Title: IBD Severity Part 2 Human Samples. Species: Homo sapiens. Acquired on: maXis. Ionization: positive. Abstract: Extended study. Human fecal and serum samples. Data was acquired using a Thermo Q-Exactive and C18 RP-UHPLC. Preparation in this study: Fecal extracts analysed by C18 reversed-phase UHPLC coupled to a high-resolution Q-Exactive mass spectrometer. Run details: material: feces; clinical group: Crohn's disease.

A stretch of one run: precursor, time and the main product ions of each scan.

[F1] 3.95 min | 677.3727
Vs (> 50 %): 677.363 | M (5–20 %): 133.087 177.114 365.149 674.274 674.312 674.369 674.858 675.201 675.336 | W (≤ 5 %): 89.062 111.043 126.094 305.188 316.174 336.141 377.140 437.231 633.245 657.211 666.881 675.292

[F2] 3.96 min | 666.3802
Vs (> 50 %): 343.163 | S (20–50 %): 344.165 | M (5–20 %): 89.061 177.110 321.178 327.165 622.024 663.256 663.331 664.297 | W (≤ 5 %): 243.119 261.131 346.180 377.133 433.122 552.218 606.808 635.321 651.142 656.347 663.402

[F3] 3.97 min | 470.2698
Vs (> 50 %): 345.181 | S (20–50 %): 346.185 470.265 | M (5–20 %): 126.092 166.087 180.102 344.173 | W (≤ 5 %): 110.072 272.153 285.160

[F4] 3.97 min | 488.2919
Vs (> 50 %): 196.109 | S (20–50 %): 178.098 474.358 488.289 | M (5–20 %): 110.070 128.071 168.101 180.104 184.108 197.112 345.142 475.348 486.263 | W (≤ 5 %): 179.101 333.143 346.144 360.141

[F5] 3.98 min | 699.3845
Vs (> 50 %): 699.375 | M (5–20 %): 321.183 644.014 696.365 696.867 697.374 | W (≤ 5 %): 89.057 137.058 156.076 199.095 217.109 349.179 378.145 400.148 486.662 524.218 572.237 572.711 606.154 661.265 697.207 697.309

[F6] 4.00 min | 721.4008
Vs (> 50 %): 718.271 718.381 718.882 | S (20–50 %): 133.087 137.060 180.101 205.082 229.153 356.073 365.145 385.172 419.234 441.149 445.193 596.212 622.040 678.273 688.169 718.151 718.224 719.293 719.419

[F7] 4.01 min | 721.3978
Vs (> 50 %): 721.387 | M (5–20 %): 133.084 180.101 221.142 287.147 379.107 422.125 529.161 542.805 548.206 583.242 606.323 617.238 631.192 689.230 718.287 718.333 718.375 718.879 719.217 719.281 719.883

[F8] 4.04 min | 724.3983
Vs (> 50 %): 724.393 | S (20–50 %): 599.312 | M (5–20 %): 180.102 474.221 600.301 721.386 722.381 | W (≤ 5 %): 89.062 116.071 133.088 134.095 228.096 239.162 318.136 357.214 436.463 473.219 474.274 475.221 597.305 721.262 722.279

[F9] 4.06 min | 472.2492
Vs (> 50 %): 180.102 | M (5–20 %): 168.064 168.100 181.104 303.170 345.177 347.162 | W (≤ 5 %): 156.077 293.187

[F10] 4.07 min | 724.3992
Vs (> 50 %): 599.308 724.392 | M (5–20 %): 72.080 120.078 180.105 401.152 474.227 486.112 600.312 722.373 | W (≤ 5 %): 116.069 168.102 185.091 248.050 259.098 271.106 463.152 506.239 527.162 577.224 580.205 710.400

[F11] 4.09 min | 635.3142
Vs (> 50 %): 510.224 | S (20–50 %): 511.226 635.310 | M (5–20 %): 343.128

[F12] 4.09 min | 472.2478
Vs (> 50 %): 168.101 180.103 | M (5–20 %): 84.045 120.081 137.059 138.090 139.039 143.086 147.079 150.092 168.067 169.102 181.107 240.106 285.125 289.129 303.168 310.118 345.183 347.155 454.236 469.318

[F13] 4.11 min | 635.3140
Vs (> 50 %): 510.224 | S (20–50 %): 511.225 | M (5–20 %): 180.102 340.135 343.129 344.170 388.146 507.195 507.238 512.225 513.222 514.224 526.225 596.301 632.246 633.284 | W (≤ 5 %): 136.075 301.117 338.174 344.133 448.197 622.011

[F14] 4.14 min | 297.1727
Vs (> 50 %): 83.086 126.091 285.159 | S (20–50 %): 124.076 166.088 271.147 | M (5–20 %): 84.089 110.061 125.083 152.071 164.072 178.085 179.100 180.101 208.028 211.123 213.144 225.140 269.135 283.146 284.151 286.164

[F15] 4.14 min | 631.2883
Vs (> 50 %): 401.139 508.215 | S (20–50 %): 383.129 470.269 506.197 509.218 | M (5–20 %): 180.101 344.173 345.177 384.128 402.144 462.205 471.267 507.194 511.221 526.225 527.219 595.353 596.344 622.035 629.219 | W (≤ 5 %): 321.176

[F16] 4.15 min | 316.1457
Vs (> 50 %): 83.086 126.091 | S (20–50 %): 206.051 224.061 236.062 242.070 254.070 255.112 | M (5–20 %): 84.091 124.076 125.086 127.097 128.992 133.098 149.064 211.062 218.052 225.062 255.074 256.087 279.133 301.144

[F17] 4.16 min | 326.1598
Vs (> 50 %): 126.091 | S (20–50 %): 242.070 326.158 | M (5–20 %): 83.085 127.093 134.096 166.128 206.048 218.052 224.060 230.032 236.061 254.069 285.160 295.137 299.103 300.167 309.171 315.079 317.668

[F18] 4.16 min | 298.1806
Vs (> 50 %): 126.091 285.160 | S (20–50 %): 83.086 124.076 152.070 166.085 178.086 180.104 | M (5–20 %): 84.090 108.081 122.094 134.096 212.131 213.140 226.140 267.147 269.134 270.137 271.147 272.149 | W (≤ 5 %): 179.091 225.143

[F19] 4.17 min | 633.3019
Vs (> 50 %): 401.139 508.209 633.298 | S (20–50 %): 383.132 509.216 526.228 | M (5–20 %): 168.102 180.103 345.181 384.132 402.140 464.222 470.268 482.237 511.237 512.214 513.214 527.219 595.353 630.305 631.274 631.314

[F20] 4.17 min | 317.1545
Vs (> 50 %): 126.092 | S (20–50 %): 83.086 224.062 254.073 | M (5–20 %): 98.095 125.081 127.093 137.063 178.084 206.049 218.051 229.052 236.061 242.072 250.073 257.128 268.084 272.080 299.138 299.178 315.087 317.153

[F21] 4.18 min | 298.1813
Vs (> 50 %): 83.086 126.092 285.161 | S (20–50 %): 166.084 178.087 212.133 213.139 | M (5–20 %): 79.054 108.078 124.076 125.076 138.090 152.070 159.102 181.105 233.994 244.032 270.129 271.147 272.152 273.154 286.167

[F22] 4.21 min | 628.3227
Vs (> 50 %): 468.249 488.337 593.333 | S (20–50 %): 344.173 397.206 469.254 489.341 548.358 568.297 594.339 | M (5–20 %): 192.102 281.230 299.240 301.155 317.249 343.168 345.179 470.335 530.348 569.293 595.335 628.316

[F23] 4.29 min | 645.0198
Vs (> 50 %): 291.166 645.016 | S (20–50 %): 180.104 285.183 293.186 304.174 305.180 351.144 352.157 483.192 486.199 502.435 534.001 548.443 599.174 602.092 624.207 627.251 642.202 642.255 643.211 643.323

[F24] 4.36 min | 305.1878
Vs (> 50 %): 122.097 | S (20–50 %): 182.119 | M (5–20 %): 83.085 108.080 109.091 120.081 121.085 123.102 126.091 138.089 164.107 180.103 183.118 | W (≤ 5 %): 67.055 93.071 136.112 185.130 247.182 248.184

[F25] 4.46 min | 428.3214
Vs (> 50 %): 136.076 410.307 | S (20–50 %): 161.132 255.208 273.222 | M (5–20 %): 84.081 137.078 138.089 159.117 162.133 180.100 205.083 256.215 274.225 301.192 302.200 313.257 411.307 412.315 425.293 426.300 428.316

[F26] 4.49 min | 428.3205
Vs (> 50 %): 414.338 | S (20–50 %): 112.076 | M (5–20 %): 84.081 121.102 136.077 137.082 149.096 161.133 168.101 255.210 273.219 410.308 | W (≤ 5 %): 162.137

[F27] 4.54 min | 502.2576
Vs (> 50 %): 345.145 | M (5–20 %): 96.089 124.075 133.101 138.090 153.052 161.096 165.117 180.104 187.143 189.130 210.076 213.097 243.102 285.120 330.140 346.150 347.146 377.147 412.115 467.212 468.222

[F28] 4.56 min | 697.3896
Vs (> 50 %): 280.119 333.217 | S (20–50 %): 208.133 218.118 303.171 470.264 595.350 | M (5–20 %): 126.092 180.102 190.123 194.120 273.193 281.117 304.174 315.208 316.214 334.221 343.200 405.203 587.958 596.341 597.354

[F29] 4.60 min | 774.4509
Vs (> 50 %): 774.445 | S (20–50 %): 649.359 | M (5–20 %): 180.103 357.181 470.262 482.265 650.362 | W (≤ 5 %): 126.091 303.173 305.189 343.112 345.178 353.192 358.193 361.160 471.268 483.260 500.245 627.667 693.292 769.031 771.338

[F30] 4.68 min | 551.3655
Vs (> 50 %): 301.190 426.275 | S (20–50 %): 300.183 427.277 551.358 | M (5–20 %): 126.090 180.102 299.178 302.194 425.273 452.316 512.341 549.340 549.382 | W (≤ 5 %): 168.104 430.330

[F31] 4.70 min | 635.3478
Vs (> 50 %): 180.102 331.163 347.161 | M (5–20 %): 148.077 202.082 203.089 204.060 262.140 327.171 328.168 329.149 332.167 345.172 348.168 457.144 470.263 512.335 633.308 635.341 | W (≤ 5 %): 357.144 556.357 572.237

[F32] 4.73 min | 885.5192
Vs (> 50 %): 885.511 | S (20–50 %): 883.499 | M (5–20 %): 343.164 408.172 468.247 592.324 593.328 594.343 760.441 761.437 882.508 | W (≤ 5 %): 447.165

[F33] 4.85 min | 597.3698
Vs (> 50 %): 180.103 | S (20–50 %): 168.103 305.186 430.272 470.267 | M (5–20 %): 126.091 133.086 166.088 181.106 287.176 288.163 289.159 306.186 345.177 471.268 595.352 | W (≤ 5 %): 142.027 245.166

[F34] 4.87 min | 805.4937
Vs (> 50 %): 513.309 | S (20–50 %): 180.102 209.128 305.186 501.309 514.307 | M (5–20 %): 148.112 181.104 210.131 293.187 306.189 388.221 502.308 515.313 | W (≤ 5 %): 192.102

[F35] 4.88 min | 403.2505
Vs (> 50 %): 180.102 | S (20–50 %): 148.113 168.101 388.222 401.276 | M (5–20 %): 108.080 121.100 126.093 138.090 164.087 181.108 209.129 249.241 275.179 293.186 294.190 325.195 343.204 384.338 389.232 400.359 401.113

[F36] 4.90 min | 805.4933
Vs (> 50 %): 180.102 513.308 | S (20–50 %): 305.188 306.189 501.308 514.307 | M (5–20 %): 89.061 148.113 165.138 181.106 209.127 221.129 301.166 447.203 502.305 513.197 515.309 644.009 697.684 | W (≤ 5 %): 226.955 347.157 349.225

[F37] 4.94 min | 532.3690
Vs (> 50 %): 472.343 | S (20–50 %): 315.230 473.344 532.364 | M (5–20 %): 95.089 107.084 121.066 122.098 131.085 145.102 161.131 165.089 166.086 297.220 316.233 417.193 425.304 436.324 454.334 514.356 521.280 530.312

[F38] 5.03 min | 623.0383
Vs (> 50 %): 540.006 623.032 | S (20–50 %): 464.218 465.224 477.989 558.015 | M (5–20 %): 299.140 301.153 331.954 348.207 351.962 393.970 413.977 415.973 421.235 455.988 466.230 475.993 541.009 589.302 590.302 | W (≤ 5 %): 125.992

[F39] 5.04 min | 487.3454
Vs (> 50 %): 273.222 430.332 | S (20–50 %): 255.210 383.295 412.321 431.332 | M (5–20 %): 121.065 147.117 161.133 178.125 256.215 274.226 384.295 413.326 472.342 | W (≤ 5 %): 156.102 165.092 394.311 473.343

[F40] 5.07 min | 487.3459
Vs (> 50 %): 273.222 383.294 430.331 | S (20–50 %): 255.212 412.323 472.338 | M (5–20 %): 119.088 121.067 147.083 147.117 159.117 161.097 161.132 171.121 178.122 179.111 384.297 394.309 401.304 413.326 431.337 473.345

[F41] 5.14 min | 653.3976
Vs (> 50 %): 236.127 | S (20–50 %): 361.214 | M (5–20 %): 176.104 180.104 234.113 237.135 301.162 362.212 532.232 | W (≤ 5 %): 125.095 218.118 328.214 508.276

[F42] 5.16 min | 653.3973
Vs (> 50 %): 236.128 | S (20–50 %): 237.132 361.212 | M (5–20 %): 176.109 234.112 362.216 | W (≤ 5 %): 134.098 430.171

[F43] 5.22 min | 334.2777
Vs (> 50 %): 80.050 334.273 | M (5–20 %): 73.064 158.929 180.101 201.045 | W (≤ 5 %): 258.930

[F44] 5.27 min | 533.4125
Vs (> 50 %): 126.093 147.118 168.103 175.117 243.070 329.174 345.172 370.980 531.349

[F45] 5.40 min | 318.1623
Vs (> 50 %): 180.102 | S (20–50 %): 206.051 224.061 | M (5–20 %): 181.106 242.071 | W (≤ 5 %): 121.089

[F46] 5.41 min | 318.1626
Vs (> 50 %): 180.102 | S (20–50 %): 206.049 224.060 | M (5–20 %): 181.106 242.069

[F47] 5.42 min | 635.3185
Vs (> 50 %): 349.145 367.155 456.218 510.227 | S (20–50 %): 331.133 368.157 511.233 635.314 | M (5–20 %): 180.102 332.137 350.142 385.143 403.156 512.238 | W (≤ 5 %): 343.135 365.145 369.148

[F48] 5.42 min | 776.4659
Vs (> 50 %): 180.102 484.281 | S (20–50 %): 485.285 | M (5–20 %): 181.106 305.187 359.198 360.194 486.285

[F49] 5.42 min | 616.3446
Vs (> 50 %): 315.170 | S (20–50 %): 327.168 | M (5–20 %): 180.104 202.085 305.186 316.172 328.174

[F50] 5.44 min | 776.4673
Vs (> 50 %): 484.281 | S (20–50 %): 180.102 485.285 | M (5–20 %): 181.107 305.189 359.196 486.284 | W (≤ 5 %): 306.185

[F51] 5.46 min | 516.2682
Vs (> 50 %): 465.253 | S (20–50 %): 429.231 447.242 466.256 | M (5–20 %): 180.103 430.238 431.248 448.244 449.253 467.262

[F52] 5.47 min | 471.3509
Vs (> 50 %): 465.253 | S (20–50 %): 413.266 429.229 435.247 436.251 447.243 | M (5–20 %): 105.069 121.102 135.115 145.103 159.117 161.134 187.147 189.130 237.151 355.261 409.312 414.267 437.305 447.752 448.235 466.254

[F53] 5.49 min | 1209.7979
Vs (> 50 %): 819.507 820.512 | S (20–50 %): 821.507 | M (5–20 %): 822.528

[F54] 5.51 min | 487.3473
Vs (> 50 %): 487.341 | S (20–50 %): 189.165 427.315 471.308 | M (5–20 %): 109.100 119.084 121.101 135.114 175.152 199.148 203.178 235.173 251.165 317.207 407.326 413.303 428.323 429.230 443.316 447.250 465.249 472.313

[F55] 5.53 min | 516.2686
Vs (> 50 %): 465.255 | S (20–50 %): 429.230 447.241 466.258 | M (5–20 %): 81.034 144.106 351.184 430.238 431.248 445.231 448.244 449.254 467.252 | W (≤ 5 %): 93.068 121.100 255.208 413.237 513.344

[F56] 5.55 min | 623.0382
Vs (> 50 %): 540.006 623.032 | S (20–50 %): 393.970 477.991 558.019 | M (5–20 %): 290.928 331.953 413.980 415.972 455.989 475.995 541.008 | W (≤ 5 %): 125.990 289.938 309.951 351.960 353.954 457.985

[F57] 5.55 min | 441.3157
Vs (> 50 %): 441.310 | M (5–20 %): 93.068 109.100 121.101 147.117 215.181 274.178 405.276 423.304 424.304 | W (≤ 5 %): 81.075 151.078 163.077 209.120 423.254

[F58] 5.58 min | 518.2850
Vs (> 50 %): 413.238 431.247 449.258 | S (20–50 %): 432.251 | M (5–20 %): 395.228 396.237 414.238 433.252 450.263 451.268 467.272 495.261

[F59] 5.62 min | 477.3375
Vs (> 50 %): 123.055 141.067 413.237 431.248 449.257 | S (20–50 %): 395.228 417.315 432.252 | M (5–20 %): 85.028 95.085 133.103 135.118 161.097 396.225 414.241 415.279 418.307 450.260 467.265 | W (≤ 5 %): 142.068 437.262 459.320

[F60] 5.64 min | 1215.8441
Vs (> 50 %): 821.524 822.524 823.541 824.543 | S (20–50 %): 825.541 | M (5–20 %): 819.502 820.511 827.548 1212.805 1213.819 1215.830 | W (≤ 5 %): 826.536 829.559

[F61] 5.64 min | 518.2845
Vs (> 50 %): 413.236 431.248 449.258 467.267 | S (20–50 %): 395.225 432.250 450.260 465.251 | M (5–20 %): 396.230 414.241 429.233 447.243 448.252 451.262 466.255 468.274 495.260 515.366 | W (≤ 5 %): 411.217 434.257

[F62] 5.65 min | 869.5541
Vs (> 50 %): 821.520 822.525 823.535 | S (20–50 %): 413.261 824.544 | M (5–20 %): 301.149 356.258 373.267 435.254 475.232 475.332 476.343 477.234 477.324 477.744 479.228 482.231 673.399 819.510 820.508 825.557 826.528

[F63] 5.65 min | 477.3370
Vs (> 50 %): 141.066 429.231 435.249 447.242 477.333 | S (20–50 %): 123.055 411.222 413.233 417.308 430.236 431.251 448.249 449.252 465.253 | M (5–20 %): 395.224 412.222 414.242 417.241 436.250 450.267 466.252 467.270
